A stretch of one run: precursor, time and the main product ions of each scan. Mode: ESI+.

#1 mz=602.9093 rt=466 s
```
137.0561 = 51%;
197.1139 = 44%;
214.0488 = 45%;
215.0543 = 65%;
291.2159 = 53%;
291.2397 = 41%;
301.1404 = 42%;
319.2210 = 38%;
335.1888 = 46%;
335.2527 = 40%;
375.1961 = 38%;
389.2626 = 42%;
433.2368 = 100%;
576.4026 = 37%
```

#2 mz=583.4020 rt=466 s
```
95.0865 = 46%;
103.0378 = 100%;
108.0845 = 72%;
109.0643 = 47%;
115.0816 = 47%;
131.0686 = 51%;
157.1207 = 80%;
175.1328 = 63%;
243.2148 = 49%;
279.2008 = 46%;
301.1398 = 50%;
527.3016 = 52%;
554.3699 = 63%;
554.8675 = 51%
```

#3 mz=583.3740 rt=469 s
```
117.0564 = 5%;
174.0526 = 6%;
175.1328 = 4%;
192.0648 = 3%;
301.1421 = 4%;
311.2735 = 3%;
331.1721 = 4%;
389.2189 = 5%;
447.2545 = 4%;
447.2908 = 4%;
545.3710 = 4%;
554.3682 = 5%;
554.8672 = 6%;
583.3740 = 100%
```

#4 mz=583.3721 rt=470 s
```
117.0534 = 5%;
117.0886 = 5%;
153.1018 = 4%;
160.0466 = 4%;
301.1447 = 6%;
331.1608 = 4%;
389.2213 = 4%;
505.3005 = 4%;
505.3381 = 4%;
506.3015 = 4%;
554.3706 = 13%;
554.8734 = 13%;
555.3640 = 7%;
583.3715 = 100%
```

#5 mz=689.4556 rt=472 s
```
117.0899 = 100%;
157.1178 = 61%;
175.1359 = 55%;
184.0766 = 41%;
255.1593 = 47%;
277.2147 = 77%;
294.1613 = 46%;
333.1486 = 81%;
378.3327 = 44%;
391.1939 = 58%;
449.2409 = 61%;
685.9486 = 49%;
686.9099 = 44%;
687.4377 = 70%
```

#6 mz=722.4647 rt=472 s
```
108.0879 = 9%;
115.0732 = 10%;
117.0889 = 11%;
233.1807 = 9%;
313.1929 = 7%;
327.2290 = 9%;
351.2468 = 6%;
373.2347 = 14%;
378.3263 = 6%;
396.0835 = 6%;
493.2668 = 7%;
581.3501 = 8%;
693.4554 = 6%;
722.4578 = 100%
```

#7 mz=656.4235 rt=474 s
```
108.0851 = 3%;
117.0915 = 6%;
157.1209 = 5%;
175.1322 = 4%;
233.1740 = 3%;
327.2257 = 4%;
331.2130 = 3%;
378.3350 = 3%;
419.2308 = 3%;
593.3462 = 3%;
620.9323 = 3%;
627.4202 = 4%;
627.9180 = 5%;
656.4211 = 100%
```

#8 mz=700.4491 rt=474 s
```
87.0452 = 5%;
108.0840 = 5%;
117.0914 = 7%;
131.0674 = 4%;
133.0844 = 4%;
157.1201 = 4%;
175.1337 = 6%;
233.1734 = 6%;
327.2233 = 14%;
373.2307 = 15%;
391.1930 = 4%;
665.4645 = 4%;
671.4406 = 7%;
700.4454 = 100%
```

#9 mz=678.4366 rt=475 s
```
87.0433 = 4%;
103.0393 = 5%;
117.0907 = 6%;
157.1254 = 4%;
305.2450 = 12%;
351.2501 = 100%;
352.2533 = 21%;
649.9365 = 5%;
676.4548 = 4%;
678.4331 = 85%
```

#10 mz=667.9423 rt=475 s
```
99.0808 = 100%;
108.0865 = 60%;
115.0770 = 85%;
117.0922 = 53%;
131.0730 = 63%;
163.0945 = 55%;
333.1774 = 56%;
351.2611 = 70%;
389.2518 = 50%;
405.2102 = 87%;
463.2521 = 81%;
522.2905 = 70%;
577.3121 = 49%;
579.3323 = 67%
```

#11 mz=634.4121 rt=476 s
```
99.0803 = 3%;
103.0394 = 6%;
108.0847 = 3%;
117.0904 = 4%;
175.1330 = 4%;
301.1439 = 3%;
317.1562 = 4%;
375.2004 = 3%;
433.2363 = 6%;
491.2807 = 3%;
605.4079 = 4%;
605.8995 = 7%;
606.3992 = 3%;
634.4080 = 100%
```

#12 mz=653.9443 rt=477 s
```
115.0754 = 81%;
117.0909 = 84%;
131.0718 = 50%;
157.1009 = 60%;
175.1304 = 44%;
233.1747 = 44%;
313.2024 = 45%;
353.2588 = 48%;
361.1835 = 56%;
419.2236 = 76%;
535.3091 = 54%;
620.9048 = 51%;
627.4054 = 100%;
652.3972 = 44%
```

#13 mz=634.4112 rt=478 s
```
87.0429 = 4%;
115.0736 = 5%;
117.0913 = 3%;
157.1223 = 4%;
175.1355 = 4%;
307.2235 = 3%;
351.2535 = 6%;
373.2447 = 3%;
375.1953 = 6%;
447.2932 = 3%;
605.4053 = 10%;
606.3989 = 6%;
631.4500 = 3%;
634.4114 = 100%
```

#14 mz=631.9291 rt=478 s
```
107.0472 = 45%;
115.0740 = 58%;
117.0917 = 61%;
233.1748 = 79%;
301.1413 = 91%;
302.1460 = 65%;
305.2487 = 49%;
317.1594 = 45%;
351.2526 = 100%;
375.1964 = 53%;
389.2503 = 67%;
491.2856 = 55%;
605.4073 = 71%;
629.4229 = 64%
```

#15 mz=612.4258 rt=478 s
```
108.0840 = 54%;
115.0741 = 49%;
117.0904 = 100%;
124.9960 = 33%;
226.0830 = 30%;
341.2578 = 33%;
347.0959 = 31%;
351.2043 = 32%;
373.2389 = 30%;
389.2185 = 30%;
419.2660 = 44%;
576.3840 = 40%;
583.4017 = 34%;
584.9036 = 32%
```

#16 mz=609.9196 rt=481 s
```
117.0535 = 59%;
117.0904 = 56%;
175.1309 = 78%;
187.1065 = 50%;
233.1787 = 47%;
327.2126 = 48%;
371.2390 = 60%;
389.2216 = 88%;
390.2186 = 51%;
449.2553 = 47%;
505.2963 = 68%;
563.3477 = 49%;
583.3955 = 100%;
583.9024 = 62%
```

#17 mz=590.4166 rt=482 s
```
79.0654 = 66%;
87.0446 = 50%;
108.0896 = 47%;
115.0730 = 83%;
117.0928 = 71%;
137.0609 = 46%;
158.1248 = 46%;
175.1330 = 100%;
233.1754 = 62%;
293.2094 = 50%;
303.1643 = 51%;
554.3708 = 61%;
554.9146 = 70%;
587.4266 = 55%
```

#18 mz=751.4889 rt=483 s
```
87.0448 = 6%;
117.0910 = 11%;
133.0874 = 7%;
233.1783 = 8%;
387.2379 = 5%;
389.2506 = 5%;
503.3139 = 5%;
603.5233 = 5%;
713.4373 = 5%;
723.4744 = 5%;
725.4406 = 4%;
748.5334 = 5%;
749.9854 = 5%;
751.4839 = 100%
```

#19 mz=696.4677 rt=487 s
```
99.0827 = 35%;
103.0400 = 100%;
175.1343 = 43%;
186.1283 = 30%;
259.2436 = 54%;
289.1254 = 37%;
303.2360 = 61%;
313.1981 = 38%;
331.2072 = 42%;
405.2146 = 99%;
461.2396 = 34%;
463.2557 = 63%;
580.3502 = 35%;
693.4553 = 31%
```

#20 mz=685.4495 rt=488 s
```
108.0854 = 3%;
115.0739 = 3%;
117.0911 = 4%;
233.1774 = 4%;
303.1430 = 4%;
313.2014 = 2%;
361.1817 = 4%;
419.2274 = 3%;
447.2941 = 3%;
477.2697 = 4%;
505.3370 = 4%;
656.4404 = 5%;
656.9448 = 4%;
685.4464 = 100%
```

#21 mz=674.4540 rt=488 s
```
103.0401 = 46%;
115.0770 = 52%;
117.0922 = 54%;
147.0652 = 38%;
157.1228 = 41%;
175.1344 = 57%;
313.1961 = 40%;
373.3134 = 40%;
419.2266 = 100%;
477.2688 = 40%;
478.2694 = 38%;
535.3036 = 43%;
593.3523 = 46%;
651.3965 = 59%
```

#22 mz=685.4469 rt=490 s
```
117.0907 = 6%;
177.1097 = 3%;
186.1260 = 5%;
233.1715 = 3%;
256.1606 = 4%;
303.1433 = 4%;
359.2281 = 3%;
389.2560 = 4%;
441.2505 = 3%;
447.3008 = 3%;
535.3094 = 3%;
607.3893 = 4%;
656.4413 = 5%;
685.4457 = 100%
```

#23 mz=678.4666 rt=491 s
```
131.0736 = 37%;
133.0869 = 38%;
157.1199 = 41%;
240.0397 = 38%;
345.1663 = 37%;
351.2529 = 100%;
405.2530 = 51%;
447.2841 = 45%;
463.2840 = 51%;
521.3289 = 44%;
641.4208 = 55%;
648.4053 = 70%;
674.9233 = 38%;
675.4211 = 38%
```

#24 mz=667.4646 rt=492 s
```
133.0846 = 20%;
157.1200 = 21%;
161.0780 = 19%;
175.1377 = 24%;
331.2152 = 25%;
405.2463 = 24%;
521.3314 = 18%;
635.4240 = 20%;
637.4244 = 21%;
663.9316 = 84%;
664.4376 = 100%;
664.7673 = 18%;
664.9365 = 43%;
665.4268 = 34%
```

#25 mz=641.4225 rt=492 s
```
99.0817 = 6%;
108.0842 = 6%;
117.0529 = 5%;
117.0920 = 11%;
343.2237 = 5%;
363.2581 = 4%;
371.2445 = 5%;
389.2581 = 5%;
505.3021 = 5%;
564.3602 = 5%;
593.3945 = 5%;
612.4214 = 10%;
612.9128 = 7%;
641.4195 = 100%
```

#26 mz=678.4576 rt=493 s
```
99.0834 = 14%;
117.0933 = 18%;
124.0822 = 10%;
131.0709 = 18%;
244.1697 = 12%;
322.2472 = 10%;
351.2490 = 17%;
352.2562 = 12%;
392.2191 = 11%;
594.3587 = 12%;
641.4172 = 30%;
651.3945 = 14%;
675.4512 = 13%;
678.4500 = 100%
```

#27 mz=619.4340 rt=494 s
```
99.0797 = 11%;
125.9927 = 12%;
291.9386 = 19%;
331.9539 = 12%;
351.9590 = 17%;
393.9722 = 14%;
413.9767 = 12%;
415.9747 = 11%;
455.9858 = 21%;
457.9849 = 11%;
475.9966 = 24%;
477.9886 = 57%;
540.0066 = 100%;
558.0160 = 41%
```

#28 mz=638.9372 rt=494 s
```
117.0562 = 40%;
117.0901 = 86%;
157.1230 = 32%;
186.1279 = 24%;
255.1592 = 26%;
313.1965 = 37%;
331.1751 = 26%;
389.2101 = 26%;
447.2525 = 24%;
506.3115 = 34%;
581.2524 = 25%;
612.4077 = 100%;
612.9202 = 39%;
635.4215 = 23%
```

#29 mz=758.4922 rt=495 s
```
108.0833 = 3%;
115.0752 = 4%;
117.0908 = 11%;
157.1233 = 4%;
164.9189 = 3%;
186.1233 = 4%;
233.1772 = 4%;
235.1180 = 4%;
313.1974 = 6%;
389.2535 = 5%;
391.2005 = 3%;
729.4879 = 5%;
729.9877 = 4%;
758.4894 = 100%
```

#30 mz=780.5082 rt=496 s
```
117.0914 = 12%;
137.1065 = 4%;
157.1238 = 5%;
175.1336 = 9%;
186.1238 = 6%;
206.1389 = 5%;
233.1758 = 5%;
377.1782 = 5%;
429.2786 = 5%;
435.2248 = 4%;
725.4415 = 7%;
751.5098 = 5%;
755.4722 = 6%;
780.5034 = 100%
```

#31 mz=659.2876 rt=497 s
```
97.0650 = 4%;
101.0557 = 4%;
131.0700 = 8%;
332.1709 = 4%;
391.1639 = 5%;
466.7706 = 4%;
582.3236 = 4%;
583.2495 = 4%;
597.3435 = 5%;
615.4609 = 4%;
639.3011 = 4%;
656.4426 = 10%;
656.9407 = 12%;
659.2867 = 100%
```

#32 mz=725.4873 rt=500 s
```
103.0410 = 64%;
115.0727 = 75%;
117.0909 = 74%;
313.1976 = 52%;
389.2945 = 54%;
405.2091 = 90%;
447.2868 = 50%;
463.2557 = 51%;
579.3378 = 55%;
623.4009 = 50%;
637.3802 = 64%;
695.4206 = 100%;
722.4905 = 51%;
723.4634 = 58%
```

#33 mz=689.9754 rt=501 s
```
115.0761 = 77%;
117.0909 = 89%;
133.0863 = 43%;
175.1322 = 82%;
186.1232 = 59%;
317.1594 = 68%;
375.2005 = 100%;
433.2431 = 81%;
447.2953 = 50%;
491.2856 = 69%;
549.3247 = 44%;
663.4561 = 50%;
665.4121 = 46%;
686.9689 = 66%
```

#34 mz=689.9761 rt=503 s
```
115.0772 = 73%;
117.0920 = 100%;
157.1202 = 77%;
175.1303 = 48%;
313.2070 = 61%;
375.2039 = 39%;
389.2516 = 41%;
491.2796 = 49%;
505.3452 = 50%;
608.3645 = 41%;
663.4527 = 58%;
663.9475 = 64%;
665.4148 = 39%;
686.4672 = 38%
```

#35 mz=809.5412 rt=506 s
```
103.0408 = 10%;
108.0905 = 5%;
115.0775 = 5%;
117.0926 = 8%;
175.1352 = 9%;
180.0965 = 5%;
233.1795 = 7%;
371.2440 = 6%;
433.2805 = 5%;
447.2946 = 7%;
609.3473 = 4%;
725.4392 = 5%;
783.4882 = 5%;
809.5341 = 100%
```

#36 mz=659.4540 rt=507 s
```
117.0570 = 79%;
117.0938 = 100%;
144.0835 = 40%;
175.1019 = 45%;
175.1346 = 54%;
233.1751 = 40%;
313.2018 = 52%;
371.2094 = 54%;
389.2194 = 94%;
389.2585 = 45%;
447.2613 = 86%;
505.3115 = 62%;
563.3472 = 43%;
621.3898 = 50%
```

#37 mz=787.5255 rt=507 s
```
108.0900 = 4%;
117.0920 = 7%;
131.0738 = 3%;
157.1251 = 3%;
175.1370 = 7%;
186.1242 = 3%;
215.1454 = 4%;
233.1786 = 5%;
313.2015 = 3%;
389.2560 = 3%;
429.2901 = 4%;
505.3459 = 3%;
758.5168 = 4%;
787.5195 = 100%
```

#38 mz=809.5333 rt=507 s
```
87.0478 = 5%;
99.0831 = 8%;
117.0913 = 16%;
131.0725 = 6%;
137.1109 = 5%;
175.1354 = 10%;
215.1456 = 7%;
233.1795 = 9%;
389.2527 = 6%;
487.3345 = 5%;
493.2630 = 7%;
668.3962 = 5%;
725.4362 = 6%;
809.5306 = 100%
```

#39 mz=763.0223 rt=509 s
```
103.0392 = 94%;
108.0838 = 50%;
117.0906 = 67%;
175.1327 = 100%;
186.1290 = 55%;
233.1792 = 68%;
331.2076 = 48%;
347.1683 = 54%;
389.2514 = 69%;
447.2933 = 44%;
463.2542 = 71%;
505.3319 = 58%;
579.3348 = 50%;
753.4579 = 56%
```

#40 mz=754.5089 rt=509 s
```
103.0378 = 50%;
117.0910 = 40%;
147.0661 = 40%;
163.0967 = 48%;
175.1335 = 55%;
186.1211 = 42%;
233.1766 = 48%;
405.2134 = 76%;
419.2551 = 37%;
463.2532 = 66%;
521.2939 = 64%;
579.3300 = 48%;
637.3803 = 100%;
695.4221 = 69%
```

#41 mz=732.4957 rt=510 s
```
103.0387 = 100%;
115.0767 = 41%;
117.0912 = 82%;
157.1236 = 34%;
205.1073 = 47%;
361.1883 = 49%;
406.3368 = 41%;
419.2278 = 80%;
477.2664 = 40%;
535.3086 = 72%;
593.3533 = 49%;
709.4360 = 42%;
729.4857 = 38%;
729.9880 = 34%
```

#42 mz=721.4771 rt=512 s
```
103.0391 = 3%;
108.0850 = 2%;
117.0913 = 3%;
157.1246 = 2%;
175.1338 = 3%;
375.1985 = 2%;
389.2544 = 3%;
447.2938 = 3%;
491.2840 = 3%;
549.3298 = 4%;
607.3699 = 4%;
692.4637 = 4%;
692.9628 = 3%;
721.4742 = 100%
```

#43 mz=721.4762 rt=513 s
```
99.0787 = 4%;
103.0388 = 3%;
108.0877 = 3%;
117.0935 = 4%;
175.1344 = 6%;
233.1748 = 4%;
375.2034 = 3%;
491.2784 = 3%;
505.3347 = 3%;
549.3283 = 4%;
665.4068 = 5%;
692.4709 = 4%;
719.5266 = 3%;
721.4747 = 100%
```

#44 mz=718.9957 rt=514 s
```
99.0801 = 77%;
103.0403 = 57%;
108.0865 = 62%;
117.0906 = 83%;
161.0827 = 57%;
175.1360 = 57%;
186.1211 = 66%;
233.1750 = 85%;
389.2562 = 58%;
433.2442 = 63%;
447.2978 = 57%;
608.3646 = 82%;
715.4904 = 68%;
715.9987 = 100%
```

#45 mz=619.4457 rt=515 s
```
212.9142 = 13%;
331.9522 = 25%;
351.9566 = 14%;
393.9711 = 21%;
413.9710 = 19%;
415.9698 = 34%;
455.9860 = 38%;
457.9782 = 15%;
475.9910 = 36%;
477.9880 = 43%;
540.0043 = 100%;
558.0132 = 47%;
559.0195 = 13%;
602.0253 = 13%
```

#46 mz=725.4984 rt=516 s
```
108.0893 = 12%;
175.1293 = 13%;
191.1303 = 14%;
233.1743 = 21%;
371.2375 = 16%;
405.2493 = 16%;
463.2873 = 19%;
637.4081 = 28%;
692.9611 = 12%;
695.4413 = 12%;
721.9686 = 100%;
722.4697 = 58%;
722.9720 = 19%;
723.4685 = 22%
```

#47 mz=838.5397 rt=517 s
```
103.0370 = 9%;
108.0846 = 8%;
115.0752 = 5%;
117.0902 = 15%;
147.0642 = 7%;
157.1211 = 8%;
175.1308 = 12%;
186.1209 = 7%;
233.1742 = 6%;
319.1387 = 5%;
389.2477 = 8%;
725.4232 = 4%;
726.4323 = 5%;
838.5396 = 100%
```

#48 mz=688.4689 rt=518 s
```
117.0533 = 90%;
117.0904 = 53%;
175.1351 = 74%;
186.1082 = 46%;
313.1610 = 58%;
389.2147 = 86%;
389.2411 = 85%;
447.2610 = 67%;
448.2639 = 61%;
505.3005 = 100%;
563.3479 = 52%;
679.4150 = 96%;
680.4310 = 46%;
685.4333 = 48%
```

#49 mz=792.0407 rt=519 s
```
99.0817 = 45%;
103.0400 = 36%;
108.0853 = 34%;
115.0736 = 32%;
117.0906 = 100%;
157.1226 = 25%;
175.1006 = 22%;
175.1334 = 58%;
233.1789 = 37%;
347.1657 = 22%;
389.2536 = 32%;
506.3411 = 21%;
753.4592 = 34%;
788.0494 = 27%
```

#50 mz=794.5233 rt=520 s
```
103.0400 = 7%;
108.0857 = 7%;
117.0906 = 6%;
175.1335 = 4%;
186.1245 = 3%;
233.1756 = 3%;
331.2095 = 4%;
389.2468 = 4%;
447.2960 = 4%;
505.3387 = 3%;
521.3035 = 4%;
695.4252 = 3%;
765.5150 = 5%;
794.5212 = 100%
```

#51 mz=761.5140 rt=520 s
```
103.0398 = 59%;
117.0921 = 88%;
175.1337 = 67%;
361.1843 = 100%;
389.2512 = 49%;
419.2258 = 55%;
477.2665 = 78%;
535.3120 = 82%;
593.3535 = 60%;
651.3969 = 59%;
709.4419 = 75%;
757.9858 = 52%;
758.5041 = 54%;
759.0016 = 71%
```

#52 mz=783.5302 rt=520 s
```
103.0388 = 69%;
157.1216 = 100%;
175.1355 = 86%;
233.1703 = 84%;
347.1686 = 74%;
405.2099 = 87%;
447.2861 = 72%;
463.2606 = 65%;
579.3419 = 57%;
637.3846 = 85%;
695.4203 = 77%;
753.4634 = 88%;
780.4940 = 68%;
781.5222 = 62%
```

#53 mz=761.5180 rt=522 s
```
99.0807 = 43%;
103.0382 = 70%;
117.0914 = 100%;
157.1267 = 54%;
205.1055 = 59%;
361.1866 = 62%;
419.2311 = 50%;
447.2902 = 52%;
477.2681 = 46%;
593.3558 = 51%;
651.3970 = 70%;
709.4355 = 74%;
758.4900 = 69%;
759.5103 = 45%
```

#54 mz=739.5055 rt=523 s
```
103.0406 = 65%;
117.0915 = 77%;
161.0837 = 55%;
175.1323 = 51%;
233.1736 = 34%;
317.1577 = 33%;
357.1964 = 38%;
375.2001 = 44%;
433.2431 = 85%;
491.2834 = 86%;
549.3334 = 100%;
607.3715 = 69%;
665.4134 = 46%;
723.4514 = 49%
```

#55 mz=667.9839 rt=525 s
```
117.0924 = 50%;
157.1231 = 28%;
175.1337 = 79%;
233.1794 = 52%;
313.2053 = 35%;
331.2069 = 49%;
389.2523 = 57%;
390.2565 = 32%;
403.2335 = 48%;
447.2965 = 100%;
505.3406 = 85%;
563.3868 = 55%;
621.4270 = 77%;
665.4811 = 30%
```

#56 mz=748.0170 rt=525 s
```
99.0819 = 58%;
103.0404 = 71%;
117.0915 = 74%;
157.1227 = 47%;
161.0807 = 50%;
175.1381 = 53%;
371.2393 = 51%;
389.2562 = 57%;
549.3193 = 52%;
607.3738 = 85%;
665.4066 = 50%;
688.4784 = 61%;
723.4547 = 47%;
745.0026 = 100%
```

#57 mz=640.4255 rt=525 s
```
99.0797 = 12%;
117.0905 = 10%;
177.1170 = 10%;
368.7164 = 11%;
389.2468 = 15%;
418.2610 = 10%;
429.2744 = 12%;
433.2467 = 13%;
447.2914 = 13%;
481.2772 = 10%;
505.3367 = 12%;
635.5415 = 10%;
638.3727 = 13%;
640.4236 = 100%
```

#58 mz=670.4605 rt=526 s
```
101.0624 = 2%;
115.0763 = 2%;
117.0922 = 5%;
133.0867 = 2%;
175.1324 = 4%;
186.1262 = 2%;
233.1790 = 2%;
331.2086 = 2%;
440.2660 = 2%;
447.2926 = 5%;
505.3374 = 3%;
563.3820 = 3%;
668.4151 = 2%;
670.4589 = 100%
```

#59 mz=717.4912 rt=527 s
```
108.0853 = 44%;
115.0766 = 52%;
117.0556 = 73%;
117.0919 = 77%;
175.1339 = 56%;
389.2162 = 54%;
389.2483 = 56%;
447.2635 = 100%;
505.3051 = 54%;
563.3400 = 73%;
621.3819 = 63%;
679.4299 = 72%;
680.4468 = 52%;
714.4772 = 38%
```

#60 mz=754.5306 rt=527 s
```
117.0923 = 24%;
157.1082 = 21%;
175.1387 = 15%;
447.3009 = 16%;
463.2910 = 21%;
505.3374 = 18%;
579.3715 = 16%;
637.4130 = 17%;
695.4529 = 16%;
696.4645 = 20%;
750.4940 = 19%;
750.9962 = 58%;
751.4991 = 100%;
752.0018 = 33%
```

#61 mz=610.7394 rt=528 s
```
99.0820 = 55%;
117.0905 = 100%;
177.1136 = 59%;
313.1959 = 44%;
331.2142 = 62%;
357.2211 = 47%;
411.2428 = 56%;
437.2438 = 75%;
440.2804 = 65%;
447.2914 = 63%;
469.2973 = 44%;
505.3396 = 71%;
527.8343 = 52%;
585.3577 = 52%
```

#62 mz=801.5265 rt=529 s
```
103.0378 = 4%;
108.0837 = 4%;
115.0738 = 6%;
117.0911 = 7%;
157.1238 = 4%;
172.0884 = 4%;
175.1353 = 8%;
233.1792 = 5%;
389.2508 = 4%;
447.2870 = 4%;
478.2783 = 3%;
767.4732 = 3%;
799.5184 = 3%;
801.5223 = 100%
```

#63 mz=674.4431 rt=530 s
```
133.0873 = 10%;
177.1115 = 13%;
305.1690 = 7%;
389.2434 = 8%;
465.2640 = 7%;
493.2950 = 7%;
595.3774 = 7%;
615.4141 = 7%;
619.4099 = 8%;
619.7469 = 7%;
670.9532 = 36%;
671.4509 = 24%;
671.9495 = 9%;
674.4346 = 100%
```

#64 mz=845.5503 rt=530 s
```
108.0832 = 8%;
115.0750 = 7%;
117.0908 = 18%;
157.1208 = 10%;
158.0753 = 8%;
175.1315 = 19%;
273.1856 = 7%;
331.2077 = 11%;
389.2553 = 6%;
447.2840 = 6%;
505.3497 = 6%;
681.4139 = 6%;
843.0202 = 6%;
845.5497 = 100%
```

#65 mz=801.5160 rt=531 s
```
99.0786 = 4%;
108.0822 = 4%;
115.0710 = 3%;
117.0888 = 6%;
175.1296 = 4%;
389.2447 = 4%;
419.2126 = 3%;
447.2846 = 6%;
535.2977 = 3%;
651.3776 = 3%;
709.4207 = 2%;
767.4661 = 4%;
772.5020 = 2%;
801.5148 = 100%
```

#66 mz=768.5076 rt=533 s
```
103.0388 = 56%;
117.0882 = 100%;
179.0915 = 54%;
375.1922 = 59%;
433.2319 = 66%;
491.2719 = 89%;
549.3126 = 83%;
607.3561 = 77%;
665.4011 = 68%;
723.4354 = 80%;
724.4395 = 69%;
765.5014 = 65%;
766.0067 = 65%;
766.8118 = 92%
```

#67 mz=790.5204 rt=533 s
```
115.0734 = 55%;
117.0894 = 76%;
157.1188 = 75%;
172.0885 = 77%;
175.1277 = 62%;
419.2142 = 94%;
477.2538 = 47%;
535.3010 = 100%;
651.3840 = 97%;
709.4202 = 65%;
767.4668 = 55%;
768.4699 = 56%;
787.5037 = 61%;
787.9990 = 68%
```

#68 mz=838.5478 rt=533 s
```
99.0794 = 6%;
103.0382 = 4%;
117.0514 = 4%;
117.0909 = 6%;
133.0844 = 4%;
151.0828 = 4%;
157.1212 = 6%;
175.1310 = 5%;
233.1666 = 4%;
255.1491 = 5%;
447.2870 = 4%;
725.4527 = 6%;
726.4573 = 3%;
838.5478 = 100%
```

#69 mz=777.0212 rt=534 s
```
99.0779 = 31%;
103.0365 = 50%;
115.0731 = 43%;
117.0885 = 100%;
161.0763 = 57%;
175.1298 = 71%;
208.1123 = 29%;
215.1366 = 31%;
234.1772 = 29%;
389.2432 = 49%;
447.2863 = 44%;
491.2689 = 29%;
549.3134 = 27%;
564.3842 = 30%
```

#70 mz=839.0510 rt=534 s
```
115.0749 = 11%;
117.0897 = 6%;
161.0793 = 5%;
175.1315 = 10%;
233.1710 = 8%;
331.2054 = 10%;
377.2109 = 9%;
447.2809 = 6%;
491.2826 = 8%;
505.3243 = 5%;
680.4448 = 5%;
725.4552 = 7%;
837.5159 = 28%;
839.0488 = 100%
```

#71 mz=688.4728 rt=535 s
```
115.0733 = 26%;
117.0882 = 97%;
175.1297 = 52%;
233.1702 = 29%;
313.1928 = 43%;
331.2021 = 30%;
371.2336 = 51%;
389.2443 = 65%;
447.2858 = 100%;
505.3259 = 87%;
506.3301 = 30%;
563.3641 = 43%;
564.3699 = 25%;
621.4062 = 49%
```

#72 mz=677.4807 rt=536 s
```
87.0416 = 29%;
99.0791 = 29%;
108.0833 = 100%;
115.0732 = 82%;
117.0886 = 41%;
133.0796 = 21%;
157.1198 = 26%;
175.1292 = 49%;
233.1685 = 38%;
291.2075 = 35%;
565.3279 = 27%;
674.0930 = 24%;
674.4196 = 40%;
674.7628 = 36%
```

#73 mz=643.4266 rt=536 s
```
115.0712 = 70%;
117.0902 = 79%;
133.0821 = 91%;
166.0869 = 78%;
387.2215 = 60%;
391.3036 = 67%;
433.2493 = 68%;
437.2323 = 100%;
447.2859 = 64%;
505.3286 = 84%;
520.3177 = 64%;
539.2924 = 79%;
550.3550 = 60%;
563.3609 = 78%
```

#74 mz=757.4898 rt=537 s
```
117.0565 = 6%;
117.0883 = 9%;
175.1301 = 10%;
233.1687 = 7%;
389.2152 = 7%;
389.2446 = 6%;
390.2541 = 5%;
447.2844 = 8%;
505.3217 = 6%;
535.3444 = 5%;
728.4852 = 5%;
728.9915 = 4%;
755.4670 = 5%;
757.4883 = 100%
```

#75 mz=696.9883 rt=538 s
```
99.0788 = 39%;
115.0751 = 41%;
117.0895 = 100%;
133.0830 = 63%;
166.0849 = 40%;
175.1292 = 99%;
313.1923 = 40%;
389.2397 = 77%;
447.2850 = 66%;
505.3275 = 59%;
563.3745 = 56%;
693.7857 = 52%;
694.1089 = 50%;
694.4424 = 49%
```

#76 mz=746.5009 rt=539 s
```
115.0756 = 29%;
117.0530 = 59%;
117.0899 = 47%;
175.0940 = 42%;
175.1314 = 100%;
233.1720 = 43%;
313.1944 = 36%;
389.2092 = 41%;
390.2143 = 35%;
447.2555 = 67%;
505.2945 = 29%;
563.3307 = 39%;
621.3722 = 31%;
679.4211 = 55%
```

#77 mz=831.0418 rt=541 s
```
87.0424 = 4%;
99.0773 = 5%;
103.0362 = 5%;
108.0836 = 6%;
117.0888 = 14%;
147.0614 = 3%;
157.1226 = 7%;
175.1302 = 9%;
233.1743 = 6%;
447.2837 = 6%;
505.3246 = 3%;
535.3064 = 4%;
826.5187 = 4%;
831.0377 = 100%
```

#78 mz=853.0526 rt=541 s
```
99.0767 = 4%;
108.0846 = 6%;
115.0750 = 9%;
117.0887 = 9%;
157.1208 = 7%;
175.1329 = 14%;
233.1767 = 5%;
255.1578 = 4%;
389.2445 = 5%;
738.5106 = 4%;
753.4460 = 5%;
811.4875 = 4%;
851.5421 = 5%;
853.0513 = 100%
```

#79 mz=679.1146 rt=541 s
```
115.0720 = 55%;
117.0885 = 100%;
118.0955 = 57%;
133.0846 = 86%;
157.1202 = 69%;
166.0862 = 46%;
175.1311 = 61%;
177.1083 = 50%;
233.1752 = 52%;
351.2454 = 44%;
393.1989 = 57%;
435.2513 = 51%;
477.2923 = 43%;
563.3758 = 53%
```

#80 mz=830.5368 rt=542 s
```
99.0795 = 4%;
108.0827 = 7%;
115.0726 = 7%;
117.0882 = 6%;
157.0997 = 5%;
175.1298 = 7%;
233.1712 = 4%;
361.1830 = 4%;
447.2908 = 5%;
477.2614 = 4%;
535.3082 = 4%;
593.3405 = 4%;
709.4259 = 5%;
830.5362 = 100%
```

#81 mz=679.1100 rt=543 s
```
99.0817 = 15%;
108.0839 = 16%;
117.0901 = 17%;
133.0842 = 11%;
157.1193 = 17%;
291.2089 = 11%;
377.2126 = 13%;
404.2159 = 13%;
411.2382 = 13%;
447.2873 = 12%;
491.3011 = 16%;
509.2755 = 11%;
621.4152 = 13%;
679.1002 = 100%
```

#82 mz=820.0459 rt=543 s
```
103.0367 = 47%;
117.0890 = 100%;
175.1301 = 38%;
215.1404 = 26%;
233.1716 = 33%;
389.2424 = 26%;
477.2614 = 42%;
593.3408 = 28%;
652.3896 = 29%;
709.4387 = 31%;
767.4627 = 32%;
816.5198 = 42%;
817.0309 = 32%;
817.5225 = 27%
```

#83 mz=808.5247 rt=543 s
```
103.0395 = 4%;
117.0887 = 6%;
157.1216 = 4%;
175.1312 = 4%;
186.1212 = 5%;
215.1577 = 3%;
233.1728 = 3%;
389.2512 = 3%;
447.2818 = 3%;
621.4020 = 3%;
665.3982 = 3%;
723.4410 = 4%;
781.4824 = 4%;
808.5249 = 100%
```

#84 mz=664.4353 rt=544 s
```
115.0725 = 16%;
117.0895 = 23%;
133.0836 = 19%;
175.1317 = 14%;
177.1115 = 14%;
233.1696 = 14%;
247.2090 = 11%;
389.2444 = 20%;
393.2075 = 11%;
405.2422 = 13%;
505.3147 = 10%;
563.3635 = 13%;
635.4005 = 10%;
664.4274 = 100%
```

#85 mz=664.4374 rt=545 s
```
87.0425 = 13%;
99.0793 = 13%;
115.0748 = 12%;
117.0888 = 20%;
133.0860 = 12%;
175.1348 = 10%;
233.1711 = 10%;
389.2447 = 21%;
437.2296 = 15%;
447.2870 = 16%;
481.2574 = 13%;
505.3253 = 11%;
539.2961 = 14%;
664.4294 = 100%
```

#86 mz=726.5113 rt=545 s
```
115.0741 = 32%;
117.0896 = 100%;
133.0845 = 32%;
175.1301 = 49%;
186.1195 = 53%;
233.1722 = 35%;
331.2030 = 30%;
389.2454 = 65%;
447.2871 = 75%;
505.3277 = 63%;
563.3723 = 43%;
564.3740 = 31%;
621.4060 = 51%;
679.4551 = 33%
```

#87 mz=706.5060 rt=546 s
```
87.0413 = 28%;
99.0787 = 40%;
108.0836 = 83%;
115.0739 = 64%;
117.0899 = 100%;
157.1227 = 31%;
175.1318 = 52%;
233.1707 = 36%;
291.2211 = 27%;
367.2625 = 30%;
505.3290 = 28%;
703.1069 = 47%;
703.4453 = 63%;
703.7809 = 42%
```

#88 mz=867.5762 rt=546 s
```
89.0553 = 6%;
115.0762 = 9%;
117.0900 = 13%;
175.1312 = 10%;
309.2222 = 5%;
331.2480 = 6%;
433.2373 = 8%;
623.4025 = 6%;
725.4569 = 6%;
783.4880 = 10%;
841.5370 = 6%;
864.2042 = 6%;
864.5476 = 5%;
867.5745 = 100%
```

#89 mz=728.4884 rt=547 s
```
99.0787 = 2%;
117.0893 = 5%;
175.1302 = 3%;
186.1194 = 2%;
233.1714 = 2%;
313.1945 = 2%;
389.2458 = 4%;
447.2866 = 5%;
505.3286 = 3%;
506.3312 = 3%;
563.3724 = 3%;
621.4084 = 2%;
679.4545 = 2%;
728.4880 = 100%
```

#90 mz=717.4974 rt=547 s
```
99.0785 = 33%;
115.0750 = 27%;
117.0896 = 100%;
175.1314 = 74%;
233.1725 = 24%;
313.1922 = 31%;
371.2351 = 27%;
389.2451 = 95%;
447.2869 = 89%;
448.2852 = 25%;
505.3284 = 71%;
563.3705 = 68%;
621.4114 = 48%;
679.4512 = 59%
```

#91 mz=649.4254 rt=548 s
```
99.0783 = 9%;
108.0828 = 12%;
115.0771 = 7%;
117.0896 = 12%;
133.0835 = 19%;
175.1302 = 15%;
177.1127 = 7%;
331.2072 = 8%;
389.2437 = 9%;
393.2018 = 7%;
451.2486 = 7%;
495.2738 = 9%;
563.3636 = 14%;
649.4171 = 100%
```

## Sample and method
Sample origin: Mus musculus
Acquired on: maXis
Study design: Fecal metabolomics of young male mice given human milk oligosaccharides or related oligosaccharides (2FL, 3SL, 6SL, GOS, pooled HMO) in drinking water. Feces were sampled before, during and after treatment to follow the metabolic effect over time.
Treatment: drinking water only (control)
Time: day after treatment: d18
Material: feces
Method: C18 reverse phase, positive ESI LC-MS/MS
Treatment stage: Post-treatment
Keywords: Metabolomics
